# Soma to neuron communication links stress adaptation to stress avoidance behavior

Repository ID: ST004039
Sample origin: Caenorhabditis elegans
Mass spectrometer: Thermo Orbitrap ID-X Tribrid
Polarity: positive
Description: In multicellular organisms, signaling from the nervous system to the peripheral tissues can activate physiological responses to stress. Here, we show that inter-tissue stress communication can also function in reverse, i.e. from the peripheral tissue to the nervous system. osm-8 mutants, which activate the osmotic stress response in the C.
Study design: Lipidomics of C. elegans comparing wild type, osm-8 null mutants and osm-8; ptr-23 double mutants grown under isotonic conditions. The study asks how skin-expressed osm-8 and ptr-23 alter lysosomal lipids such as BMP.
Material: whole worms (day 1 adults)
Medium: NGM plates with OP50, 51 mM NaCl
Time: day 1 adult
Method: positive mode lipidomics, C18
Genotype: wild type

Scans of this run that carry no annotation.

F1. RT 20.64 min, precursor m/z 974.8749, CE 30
102.1272 57
109.1010 54
121.1016 52
603.5338 71
675.5909 100

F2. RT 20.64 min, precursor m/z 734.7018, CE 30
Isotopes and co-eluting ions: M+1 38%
83.0855 77
83.8965 71
88.1122 96
97.1010 100
144.0423 75
674.4719 75

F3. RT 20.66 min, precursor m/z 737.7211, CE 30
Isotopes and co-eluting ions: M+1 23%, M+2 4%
88.1122 100
90.1240 54
138.3329 62
144.5320 63
551.8112 63

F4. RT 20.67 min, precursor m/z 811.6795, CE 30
102.7673 94
112.6675 94
142.2713 94
291.8909 98
551.4952 100

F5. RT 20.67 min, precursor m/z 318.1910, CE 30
71.0259 86
81.7002 94
87.2596 93
106.4358 82
163.0901 100
227.1644 97

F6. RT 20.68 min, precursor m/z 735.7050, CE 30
83.0987 92
88.1121 89
109.8756 84
329.9740 89
662.0480 100
711.4641 86

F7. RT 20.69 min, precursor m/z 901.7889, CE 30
95.0851 91
276.7902 72
577.5201 78
633.4855 100

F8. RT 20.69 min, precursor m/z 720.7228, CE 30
140.6992 100
287.2416 97

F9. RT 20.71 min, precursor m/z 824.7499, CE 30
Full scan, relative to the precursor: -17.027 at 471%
95.0856 100
96.0889 38
97.1010 60
109.1010 57
111.1170 39
135.1172 36
184.0733 48
523.4698 36
536.4763 43
537.4774 66
538.4828 88
539.4802 48
550.4911 41
551.4940 49
552.5042 64
563.4976 71
564.4990 60
565.5052 43

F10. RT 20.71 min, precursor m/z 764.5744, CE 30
88.1121 11
88.5324 3
93.3898 3
102.1276 100
121.6064 3
138.8123 3
153.9215 3

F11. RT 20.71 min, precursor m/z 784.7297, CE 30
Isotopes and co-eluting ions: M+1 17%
83.0853 30
87.0570 25
95.0849 29
109.1010 50
184.0737 45
524.4754 58
525.4799 100
526.4834 64

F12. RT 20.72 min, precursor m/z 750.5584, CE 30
88.1119 100
95.0855 4
102.1199 4
119.9540 5
173.9592 4
513.6693 4
673.6541 4

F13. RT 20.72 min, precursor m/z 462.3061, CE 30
88.1119 100
102.1279 65
171.1575 21
456.4418 24

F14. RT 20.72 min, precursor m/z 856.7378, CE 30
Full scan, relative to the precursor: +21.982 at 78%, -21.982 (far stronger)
95.0854 69
97.1015 28
105.0699 31
109.1013 47
136.1204 32
206.0799 26
247.2433 28
249.1289 28
250.2531 90
612.7452 25
856.7458 100

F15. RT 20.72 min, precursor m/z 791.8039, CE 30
88.1120 100
101.9679 3
102.1280 5
108.9731 3
184.9161 4
239.2931 4
372.8359 4

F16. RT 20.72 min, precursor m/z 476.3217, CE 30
88.1119 100
100.9893 26
102.1278 52
112.3964 22
199.6603 21

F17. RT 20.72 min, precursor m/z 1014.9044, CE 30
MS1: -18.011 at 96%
148.0770 100
468.0988 85
542.5724 86
1014.9196 88

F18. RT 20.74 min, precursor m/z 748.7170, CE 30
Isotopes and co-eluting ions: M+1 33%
83.0856 62
97.1012 100
111.1164 90
203.0270 45
577.2230 42

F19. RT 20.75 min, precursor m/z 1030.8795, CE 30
128.0732 97
215.9860 89
271.6178 91
474.7106 100

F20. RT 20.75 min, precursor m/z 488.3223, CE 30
88.1121 100
102.1278 85
110.0815 32
397.7334 37
407.1398 34
421.4323 34

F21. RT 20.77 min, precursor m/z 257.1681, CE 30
56.5686 16
59.4603 15
74.5476 15
76.2263 16
87.1834 16
88.2086 15
88.6210 15
120.5291 15
135.8033 15
136.2272 16
150.1686 14
160.0228 14
185.3802 15
230.4442 16
257.1664 100

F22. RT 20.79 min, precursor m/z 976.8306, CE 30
140.5735 87
614.0447 100
921.1743 97

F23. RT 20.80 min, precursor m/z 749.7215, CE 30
88.1119 100
257.0861 11
422.1249 11
578.2477 14

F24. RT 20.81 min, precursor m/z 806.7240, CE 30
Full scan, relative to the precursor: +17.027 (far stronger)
88.1120 46
101.8925 26
102.1275 60
123.1176 32
184.0732 100
521.4553 86
533.4617 31
535.4749 41
599.5302 33

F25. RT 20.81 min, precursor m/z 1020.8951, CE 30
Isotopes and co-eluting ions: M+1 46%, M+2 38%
166.7242 88
223.9468 90
232.9252 83
268.1434 100

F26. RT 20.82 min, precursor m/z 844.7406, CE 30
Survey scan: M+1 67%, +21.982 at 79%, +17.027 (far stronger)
95.0855 54
97.1012 44
109.1015 56
123.1165 47
137.1328 39
201.1414 35
561.4905 61
562.4908 58
602.5240 63
844.7502 100

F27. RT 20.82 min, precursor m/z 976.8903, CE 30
123.0204 78
140.1144 86
148.0114 79
183.8878 79
186.1177 92
187.0580 80
206.1793 87
282.2607 97
343.3406 76
466.3133 100
520.0328 78
549.4821 87
589.4839 84
612.7624 76
646.8373 83
657.5657 92
942.5221 95
955.2256 87

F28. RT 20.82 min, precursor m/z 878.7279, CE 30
95.0861 7
102.1272 12
250.2532 7
274.2332 8
567.0549 7
577.5190 20
610.4969 10
878.7256 100

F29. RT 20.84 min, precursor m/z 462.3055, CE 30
88.1117 100
102.1279 59
294.1495 19
414.7619 20

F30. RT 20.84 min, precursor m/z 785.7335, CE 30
86.9947 35
116.1291 35
117.1132 33
155.8497 29
155.8659 30
184.0737 100
509.9138 31
739.1261 31

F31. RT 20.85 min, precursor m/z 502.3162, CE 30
59.3629 13
65.1323 13
68.2367 12
70.7961 15
88.1118 100
102.1274 21
224.6570 14
229.0810 12

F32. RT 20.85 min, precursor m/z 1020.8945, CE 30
111.5122 81
269.1779 79
506.7355 75
725.7939 100

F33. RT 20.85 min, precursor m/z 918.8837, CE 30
102.1275 100
103.1307 2

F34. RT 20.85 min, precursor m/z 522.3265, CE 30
66.2708 38
88.1118 100
102.1276 51
141.2129 35
206.4605 35
304.3944 42

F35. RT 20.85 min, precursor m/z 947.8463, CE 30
102.1274 100
103.1311 26
132.9365 8
132.9734 7
133.0995 8
341.3059 8
629.5499 10

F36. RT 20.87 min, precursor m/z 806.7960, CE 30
88.1118 70
184.0732 100
210.0416 36
277.2329 44
559.9590 38
564.5036 54

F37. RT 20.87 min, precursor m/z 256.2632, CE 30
165.4769 13
246.5417 14
256.2629 100

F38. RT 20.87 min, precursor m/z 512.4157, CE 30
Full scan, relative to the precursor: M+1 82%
89.0596 64
133.0857 100
177.1127 28
327.1990 21

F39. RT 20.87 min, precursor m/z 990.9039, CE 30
106.0514 97
180.7959 100

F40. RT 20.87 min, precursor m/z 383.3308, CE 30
66.0253 19
97.8572 22
120.9362 19
161.1710 19
168.0550 18
252.8205 22
383.3319 100

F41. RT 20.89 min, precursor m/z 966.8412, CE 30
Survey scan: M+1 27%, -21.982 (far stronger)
108.9267 93
126.0518 87
128.0317 99
148.1407 93
218.0891 87
301.2462 82
325.2763 95
405.7320 84
407.4924 94
453.7054 90
453.7851 84
496.3675 83
502.9633 89
504.9933 83
561.2081 100
572.8514 96
659.7054 84
877.6765 83

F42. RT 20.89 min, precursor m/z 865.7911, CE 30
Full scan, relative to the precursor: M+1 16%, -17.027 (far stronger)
247.8047 56
575.5063 100
580.5242 80
597.4901 95

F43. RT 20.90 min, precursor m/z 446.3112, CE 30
88.1121 100
102.1278 39
113.8460 42
150.9887 36
418.4847 39

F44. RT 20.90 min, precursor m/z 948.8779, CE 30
102.1276 100
117.8769 43
118.9693 41
135.1178 46
198.0633 42
705.9671 46

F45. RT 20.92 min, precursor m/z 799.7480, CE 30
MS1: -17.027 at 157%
95.0859 34
184.0739 100
218.7912 28
243.2962 31
327.3511 32
418.3304 28
538.4926 37

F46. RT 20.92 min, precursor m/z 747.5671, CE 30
89.0593 100
98.8935 46
266.2741 55
388.8573 50

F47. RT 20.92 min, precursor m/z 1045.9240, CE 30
120.1424 83
137.0123 84
357.6979 72
406.1078 82
480.8399 82
701.2535 100

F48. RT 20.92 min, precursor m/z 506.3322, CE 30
88.1119 100
96.1717 55
113.0214 43
383.8942 56

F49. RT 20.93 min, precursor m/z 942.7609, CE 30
132.7860 100
140.7368 80
183.0957 81
490.9028 88

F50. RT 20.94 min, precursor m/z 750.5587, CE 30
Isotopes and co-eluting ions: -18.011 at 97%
79.4032 7
88.1119 100
107.3842 7
678.3416 7

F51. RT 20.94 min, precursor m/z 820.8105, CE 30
95.0862 37
102.1274 100
289.3263 20
425.2976 19
439.6898 18
535.4732 75
575.5078 41

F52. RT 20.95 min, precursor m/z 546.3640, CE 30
60.8330 59
68.8431 60
88.1121 100
90.5529 57
102.1274 94
105.6033 66
253.4912 63
337.8326 68

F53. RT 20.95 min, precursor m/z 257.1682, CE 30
53.8905 27
56.8608 31
91.1285 28
119.3517 30
230.8909 29
257.1682 100

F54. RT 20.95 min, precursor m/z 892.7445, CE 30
102.1277 100
213.8951 22
225.8280 28
239.1441 27
348.0469 25
612.0403 28
892.7577 88

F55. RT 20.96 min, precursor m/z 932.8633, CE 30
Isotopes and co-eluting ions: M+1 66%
102.1275 100

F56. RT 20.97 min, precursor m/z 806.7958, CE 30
88.1121 100
145.9638 56
172.1946 54
184.0737 96
448.5327 55
622.2817 52
646.8885 61

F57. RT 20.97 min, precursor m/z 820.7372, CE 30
92.8655 25
95.0856 26
184.0736 53
378.4385 24
471.0676 26
535.4722 100
575.5079 41
692.5531 25
775.1176 29

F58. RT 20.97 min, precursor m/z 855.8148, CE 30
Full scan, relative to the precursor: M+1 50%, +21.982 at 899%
151.8593 72
214.1044 64
250.2534 100

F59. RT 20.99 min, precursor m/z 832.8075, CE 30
95.0852 56
109.1008 58
112.8905 28
179.0398 29
306.6780 32
535.4585 34
547.4698 49
572.5543 100
573.5567 91

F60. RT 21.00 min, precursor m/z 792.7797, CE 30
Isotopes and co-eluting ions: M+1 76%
102.1277 100
184.0740 57
188.1370 19
266.0941 19
419.8700 18
582.7728 19
719.4344 20

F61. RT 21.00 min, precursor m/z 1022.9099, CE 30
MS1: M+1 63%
223.8739 89
256.9485 99
620.4496 100

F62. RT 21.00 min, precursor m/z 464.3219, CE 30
74.0966 73
88.1119 100
120.0569 65
332.8643 48

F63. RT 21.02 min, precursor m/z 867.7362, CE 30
91.5170 8
100.6027 8
106.3869 8
113.8282 9
120.8662 8
125.7383 7
150.3409 8
513.8716 8
867.7397 100

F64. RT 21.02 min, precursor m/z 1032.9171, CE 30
484.2583 48
589.5187 100
725.6478 36
733.6370 58
747.6524 54

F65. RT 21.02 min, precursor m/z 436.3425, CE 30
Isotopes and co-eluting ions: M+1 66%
57.9917 54
85.0747 49
149.0229 100
175.1952 51

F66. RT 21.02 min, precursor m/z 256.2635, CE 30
147.0479 15
149.1488 15
256.2629 100

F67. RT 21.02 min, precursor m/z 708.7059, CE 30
83.0856 57
97.1011 100
111.1173 60
178.9629 35
283.7733 29
423.4192 49
631.6408 75

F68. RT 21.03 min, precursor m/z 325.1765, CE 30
53.7095 27
55.1504 35
72.4732 29
88.1123 100

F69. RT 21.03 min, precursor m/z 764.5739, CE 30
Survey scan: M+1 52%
87.9151 6
96.1101 5
102.1275 100
126.1170 5
224.0540 6
243.7891 5
243.8562 5
281.8663 5

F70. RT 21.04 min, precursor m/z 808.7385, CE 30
162.0469 47
184.0738 69
243.3009 50
523.4712 100

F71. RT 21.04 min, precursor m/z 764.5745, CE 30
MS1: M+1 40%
82.9218 10
102.1277 100
135.1224 10
230.2897 10
727.3107 10

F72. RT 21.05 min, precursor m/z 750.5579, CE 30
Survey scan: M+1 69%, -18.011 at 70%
88.1120 100
175.9653 9
241.8151 10
400.2658 9

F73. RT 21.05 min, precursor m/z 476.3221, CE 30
53.8638 69
77.2036 62
81.7601 57
85.5042 62
88.1119 82
102.1274 100
110.5714 56
111.1579 70

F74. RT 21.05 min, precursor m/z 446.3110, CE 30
88.1120 100
99.0665 42
102.1276 40
184.8710 52
230.2309 45
299.2410 45
